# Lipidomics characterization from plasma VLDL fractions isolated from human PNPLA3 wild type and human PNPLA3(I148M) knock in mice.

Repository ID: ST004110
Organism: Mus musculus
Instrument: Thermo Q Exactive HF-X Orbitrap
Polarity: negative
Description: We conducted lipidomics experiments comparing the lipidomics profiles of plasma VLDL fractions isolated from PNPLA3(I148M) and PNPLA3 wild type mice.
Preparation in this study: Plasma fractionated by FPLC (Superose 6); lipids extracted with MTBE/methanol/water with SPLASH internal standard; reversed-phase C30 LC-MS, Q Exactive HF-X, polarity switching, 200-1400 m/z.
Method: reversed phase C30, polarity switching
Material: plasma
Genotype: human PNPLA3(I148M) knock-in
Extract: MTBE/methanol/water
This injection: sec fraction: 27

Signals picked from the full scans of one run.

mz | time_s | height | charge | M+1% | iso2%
453.432 | 730 | 1.1e5 | - | - | -
488.949 | 730 | 8.4e4 | - | - | -
840.533 | 731 | 2.0e5 | 1 | 63 | 55
933.575 | 731 | 1.9e5 | 1 | 60 | -
980.520 | 731 | 1.9e5 | - | - | -
851.469 | 731 | 1.8e5 | - | - | -
209.154 | 731 | 1.6e5 | - | - | -
701.585 | 731 | 1.2e5 | - | - | -
527.467 | 731 | 1.2e5 | - | - | -
315.082 | 731 | 9.0e4 | - | - | -
986.537 | 732 | 3.4e5 | - | - | -
815.559 | 732 | 3.2e5 | 1 | 47 | -
687.544 | 732 | 2.7e5 | 1 | 43 | -
212.891 | 732 | 2.6e5 | - | - | -
212.897 | 732 | 1.7e5 | - | - | -
851.642 | 732 | 1.5e5 | - | - | -
276.104 | 732 | 1.0e5 | - | - | -
582.909 | 732 | 1.0e5 | - | - | -
248.945 | 733 | 2.2e5 | - | - | -
483.443 | 733 | 1.3e5 | - | - | -
219.098 | 733 | 8.4e4 | - | - | -
436.978 | 733 | 7.3e4 | - | - | -
216.118 | 733 | 1.2e5 | - | - | -
257.125 | 733 | 1.1e5 | - | - | -
908.521 | 733 | 1.0e5 | - | - | -
884.544 | 733 | 8.2e4 | - | - | -
981.522 | 734 | 8.8e4 | - | - | -
753.543 | 735 | 2.3e5 | 1 | 61 | -
750.531 | 735 | 1.2e5 | - | - | -
885.549 | 735 | 1.1e5 | - | - | -
262.124 | 735 | 9.7e4 | - | - | -
540.923 | 735 | 7.5e4 | - | - | -
229.050 | 735 | 7.0e4 | - | - | -
688.959 | 736 | 2.1e5 | - | - | -
448.997 | 736 | 8.1e4 | - | - | -
532.932 | 737 | 1.7e5 | - | - | -
539.865 | 737 | 1.2e5 | - | - | -
469.946 | 737 | 1.0e5 | - | - | -
462.889 | 737 | 9.3e4 | - | - | -
622.796 | 737 | 8.5e4 | - | - | -
250.980 | 737 | 7.8e4 | - | - | -
500.907 | 738 | 3.4e5 | - | - | -
514.922 | 738 | 3.3e5 | - | - | -
458.895 | 738 | 3.2e5 | - | - | -
249.006 | 738 | 3.1e5 | - | - | -
556.871 | 738 | 2.6e5 | - | - | -
480.961 | 738 | 2.1e5 | - | - | -
944.565 | 738 | 2.0e5 | 1 | 55 | -
553.881 | 738 | 1.5e5 | - | - | -
521.916 | 738 | 1.1e5 | - | - | -
221.154 | 738 | 9.4e4 | - | - | -
456.898 | 739 | 3.2e5 | - | - | -
508.894 | 739 | 2.9e5 | - | - | -
586.838 | 739 | 2.8e5 | - | - | -
548.883 | 739 | 2.4e5 | - | - | -
472.911 | 739 | 2.3e5 | - | - | -
572.822 | 739 | 2.2e5 | - | - | -
248.949 | 739 | 2.2e5 | - | - | -
530.935 | 739 | 1.8e5 | - | - | -
474.908 | 739 | 1.8e5 | - | - | -
1025.254 | 739 | 1.5e5 | 1 | 100 | 86
528.814 | 739 | 1.4e5 | - | - | -
540.834 | 739 | 1.4e5 | - | - | -
454.901 | 739 | 1.2e5 | - | - | -
472.936 | 740 | 3.1e5 | - | - | -
490.859 | 740 | 2.5e5 | - | - | -
508.869 | 740 | 1.8e5 | - | - | -
369.067 | 740 | 1.0e5 | - | - | -
315.104 | 740 | 9.9e4 | - | - | -
544.827 | 740 | 8.5e4 | - | - | -
498.971 | 740 | 8.1e4 | - | - | -
244.107 | 740 | 7.8e4 | - | - | -
250.160 | 740 | 7.7e4 | - | - | -
367.135 | 740 | 2.5e5 | - | - | -
357.077 | 740 | 2.2e5 | - | - | -
564.895 | 740 | 1.8e5 | - | - | -
356.976 | 740 | 1.5e5 | - | - | -
224.859 | 740 | 1.3e5 | - | - | -
301.115 | 740 | 1.3e5 | - | - | -
558.869 | 740 | 1.2e5 | - | - | -
576.816 | 740 | 1.1e5 | - | - | -
353.108 | 740 | 9.4e4 | - | - | -
213.099 | 740 | 8.1e4 | - | - | -
397.146 | 740 | 7.8e4 | - | - | -
385.098 | 740 | 7.2e4 | - | - | -
598.857 | 740 | 7.0e4 | - | - | -
528.937 | 740 | 6.9e4 | - | - | -
341.108 | 741 | 2.4e5 | - | - | -
300.082 | 741 | 2.4e5 | - | - | -
566.893 | 741 | 1.8e5 | - | - | -
850.632 | 741 | 1.5e5 | 1 | 53 | -
421.110 | 741 | 1.4e5 | - | - | -
357.153 | 741 | 1.3e5 | - | - | -
411.162 | 741 | 1.2e5 | - | - | -
469.168 | 741 | 1.0e5 | - | - | -
722.618 | 741 | 9.3e4 | - | - | -
481.333 | 741 | 8.7e4 | - | - | -
251.092 | 742 | 2.9e5 | - | - | -
485.162 | 742 | 2.1e5 | - | - | -
327.093 | 742 | 2.0e5 | - | - | -
